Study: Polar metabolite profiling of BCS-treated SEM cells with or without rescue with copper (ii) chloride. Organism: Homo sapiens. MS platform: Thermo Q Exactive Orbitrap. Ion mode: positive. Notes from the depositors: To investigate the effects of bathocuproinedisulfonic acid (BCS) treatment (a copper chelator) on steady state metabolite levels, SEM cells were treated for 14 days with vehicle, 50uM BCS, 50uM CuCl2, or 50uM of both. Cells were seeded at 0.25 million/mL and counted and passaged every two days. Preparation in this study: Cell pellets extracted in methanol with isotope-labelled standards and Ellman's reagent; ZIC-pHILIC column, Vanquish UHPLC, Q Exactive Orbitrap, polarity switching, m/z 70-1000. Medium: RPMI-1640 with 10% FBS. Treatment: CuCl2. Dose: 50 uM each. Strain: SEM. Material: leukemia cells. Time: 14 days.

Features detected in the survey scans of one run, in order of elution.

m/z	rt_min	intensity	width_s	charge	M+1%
198.076	7.16	1.9e5	10	-	-
143.045	7.16	1.8e5	7	-	-
258.108	7.16	1.8e5	7	-	-
296.087	7.16	1.7e5	9	-	-
220.154	7.16	1.7e5	7	-	-
185.056	7.16	1.7e5	6	-	-
169.061	7.16	1.6e5	7	-	-
373.074	7.16	1.6e5	10	-	-
600.074	7.16	1.5e5	10	-	-
776.960	7.16	1.5e5	9	-	-
197.045	7.16	1.5e5	10	-	-
239.106	7.16	1.5e5	7	-	-
272.076	7.16	1.4e5	6	-	-
277.102	7.16	1.4e5	12	-	-
240.050	7.16	1.4e5	7	-	-
231.061	7.16	1.4e5	6	-	-
248.076	7.16	1.2e5	7	-	-
289.102	7.16	1.2e5	6	-	-
337.052	7.16	1.2e5	9	-	-
327.069	7.16	1.2e5	6	-	-
308.097	7.16	1.1e5	9	-	-
180.066	7.16	1.1e5	7	-	-
275.076	7.16	1.1e5	7	-	-
170.081	7.16	1.1e5	13	-	-
160.060	7.16	1.1e5	10	-	-
341.047	7.16	1.1e5	6	-	-
415.080	7.16	1.0e5	22	-	-
375.090	7.16	1.0e5	7	-	-
343.063	7.16	9.0e4	9	-	-
519.259	7.16	7.8e4	58	-	-
123.097	7.18	6.1e5	9	-	-
215.102	7.18	5.3e5	12	-	-
187.108	7.18	4.5e5	10	-	-
225.039	7.18	4.2e5	9	-	-
217.118	7.18	3.4e5	10	-	-
207.062	7.18	2.4e5	9	-	-
319.065	7.18	2.4e5	9	-	-
357.080	7.18	1.5e5	10	-	-
317.085	7.18	1.5e5	9	-	-
561.992	7.18	1.4e5	6	-	-
366.141	7.18	1.4e5	6	-	-
278.086	7.18	1.4e5	7	-	-
206.139	7.18	1.2e5	9	-	-
360.128	7.18	1.2e5	6	-	-
149.071	7.18	1.1e5	9	-	-
175.071	7.18	1.0e5	6	-	-
287.075	7.18	9.7e4	18	-	-
233.065	7.18	9.4e4	9	-	-
155.010	7.21	6.0e5	9	-	-
234.097	7.21	5.9e5	15	-	-
260.076	7.21	4.1e5	12	-	-
270.074	7.21	3.8e5	6	-	-
559.995	7.21	3.7e5	10	-	-
358.113	7.21	3.2e5	7	-	-
125.071	7.21	2.5e5	43	-	-
191.103	7.21	2.3e5	19	-	-
446.128	7.21	1.9e5	6	-	-
187.060	7.21	1.4e5	10	-	-
73.065	7.21	1.3e5	40	-	-
176.992	7.21	1.3e5	7	-	-
261.060	7.21	1.3e5	7	-	-
302.086	7.21	1.1e5	29	-	-
166.051	7.21	1.1e5	24	-	-
276.118	7.21	9.9e4	10	-	-
114.055	7.21	8.6e4	35	-	-
161.056	7.23	5.0e5	9	-	-
176.092	7.23	4.5e5	12	-	-
612.995	7.23	4.5e5	12	1	26
156.102	7.23	4.4e5	13	-	-
160.133	7.23	4.3e5	13	-	-
122.079	7.23	3.6e5	9	-	-
422.128	7.23	2.2e5	10	-	-
115.466	7.23	2.0e5	15	-	-
116.680	7.23	1.9e5	15	-	-
378.138	7.23	1.9e5	13	-	-
170.045	7.23	1.5e5	18	-	-
203.062	7.23	1.3e5	52	-	-
476.139	7.23	1.3e5	6	-	-
376.122	7.23	1.2e5	6	-	-
352.320	7.23	1.2e5	50	-	-
116.077	7.26	4.6e5	16	-	-
116.064	7.26	4.4e5	6	-	-
506.347	7.26	1.7e5	16	-	-
354.201	7.26	1.4e5	15	-	-
287.013	7.26	1.3e5	9	-	-
252.997	7.26	1.3e5	24	-	-
226.159	7.26	1.0e5	18	-	-
185.117	7.26	9.6e4	10	-	-
122.091	7.26	9.4e4	12	-	-
327.157	7.28	5.5e5	13	-	-
329.047	7.28	3.6e5	15	-	-
231.134	7.28	3.1e5	12	-	-
157.097	7.28	2.5e5	21	-	-
289.055	7.28	2.0e5	18	-	-
814.927	7.28	1.5e5	21	-	-
244.094	7.28	1.5e5	9	-	-
396.197	7.28	1.1e5	50	-	-
169.134	7.28	1.0e5	42	-	-
365.206	7.28	8.1e4	12	-	-
200.128	7.28	7.4e4	30	-	-
324.091	7.30	3.8e5	13	-	-
121.088	7.30	3.1e5	15	-	-
194.048	7.30	2.3e5	21	-	-
501.389	7.30	2.1e5	18	-	-
322.076	7.30	2.0e5	21	-	-
79.021	7.30	1.8e5	162	-	-
461.206	7.30	1.6e5	61	-	-
434.333	7.30	1.6e5	13	-	-
310.175	7.30	1.5e5	7	-	-
237.148	7.30	1.4e5	9	-	-
175.090	7.30	1.3e5	168	-	-
359.253	7.30	1.3e5	18	-	-
270.115	7.30	1.3e5	37	-	-
403.303	7.30	1.1e5	15	-	-
395.993	7.30	1.1e5	53	-	-
127.112	7.30	1.0e5	21	-	-
223.064	7.30	8.5e4	37	-	-
175.123	7.30	8.1e4	49	-	-
252.159	7.30	8.0e4	15	-	-
157.086	7.30	7.9e4	16	-	-
174.124	7.30	6.9e4	12	-	-
123.100	7.33	2.3e5	150	-	-
211.169	7.33	1.5e5	61	-	-
87.104	7.33	1.5e5	18	-	-
333.171	7.33	1.3e5	10	-	-
159.113	7.33	9.0e4	47	-	-
537.166	7.33	8.9e4	40	-	-
109.101	7.33	8.5e4	24	-	-
196.097	7.33	8.3e4	19	-	-
101.071	7.33	8.1e4	15	-	-
778.509	7.35	2.7e5	16	1	52
212.091	7.35	1.6e5	9	-	-
280.162	7.35	1.4e5	78	-	-
80.049	7.35	1.2e5	162	-	-
191.128	7.35	1.2e5	159	-	-
498.280	7.35	1.2e5	13	-	-
219.174	7.35	1.1e5	70	-	-
445.176	7.35	9.4e4	32	-	-
329.153	7.35	9.0e4	9	-	-
330.336	7.35	7.8e4	15	-	-
179.128	7.35	6.5e4	12	-	-
213.094	7.35	6.4e4	7	-	-
247.227	7.35	6.1e4	27	-	-
241.154	7.38	8.2e5	16	1	13
150.128	7.38	3.3e5	139	-	-
178.159	7.38	2.4e5	106	-	-
164.143	7.38	2.0e5	160	-	-
158.092	7.38	1.9e5	16	-	-
287.221	7.38	9.9e4	46	-	-
107.070	7.38	9.5e4	33	-	-
156.138	7.38	8.2e4	50	-	-
335.032	7.38	7.6e4	10	-	-
263.076	7.40	2.8e5	21	-	-
147.092	7.40	1.8e5	105	-	-
198.112	7.40	8.8e4	40	-	-
139.119	7.40	8.2e4	37	-	-
362.156	7.40	7.8e4	22	-	-
389.118	7.43	2.0e5	7	-	-
150.998	7.43	1.3e5	10	-	-
75.055	7.43	8.7e4	16	-	-
169.122	7.43	8.2e4	46	-	-
274.055	7.45	1.2e5	9	-	-
276.195	7.45	8.9e4	46	-	-
386.161	7.45	8.6e4	42	-	-
253.154	7.45	8.1e4	43	-	-
142.097	7.45	7.7e4	31	-	-
200.055	7.48	5.0e5	15	-	-
303.081	7.48	3.7e5	21	-	-
630.045	7.48	3.0e5	46	1	30
236.149	7.48	1.0e5	18	-	-
164.067	7.48	9.5e4	40	-	-
143.081	7.48	9.3e4	19	-	-
354.984	7.48	9.1e4	15	-	-
299.073	7.48	7.4e4	37	-	-
257.149	7.48	7.3e4	19	-	-
130.159	7.50	2.9e5	107	-	-
456.161	7.50	2.0e5	10	-	-
113.035	7.50	1.4e5	21	-	-
234.149	7.50	1.1e5	55	-	-
158.117	7.50	1.0e5	50	-	-
125.096	7.50	9.9e4	46	-	-
519.259	7.50	8.8e4	12	-	-
296.037	7.50	7.8e4	9	-	-
279.180	7.50	7.0e4	39	-	-
368.163	7.50	6.5e4	12	-	-
189.123	7.53	4.6e5	13	-	-
378.131	7.53	2.4e5	12	-	-
347.096	7.53	1.4e5	19	-	-
465.155	7.53	1.4e5	7	-	-
311.179	7.53	9.7e4	42	-	-
286.248	7.53	9.4e4	43	-	-
243.097	7.53	6.7e4	19	-	-
153.127	7.53	6.3e4	10	-	-
222.112	7.53	6.1e4	12	-	-
150.076	7.55	2.8e5	16	-	-
836.905	7.55	1.1e5	21	-	-
217.107	7.55	9.6e4	55	-	-
610.178	7.55	9.0e4	31	-	-
133.061	7.55	8.9e4	16	-	-
236.072	7.55	8.2e4	21	-	-
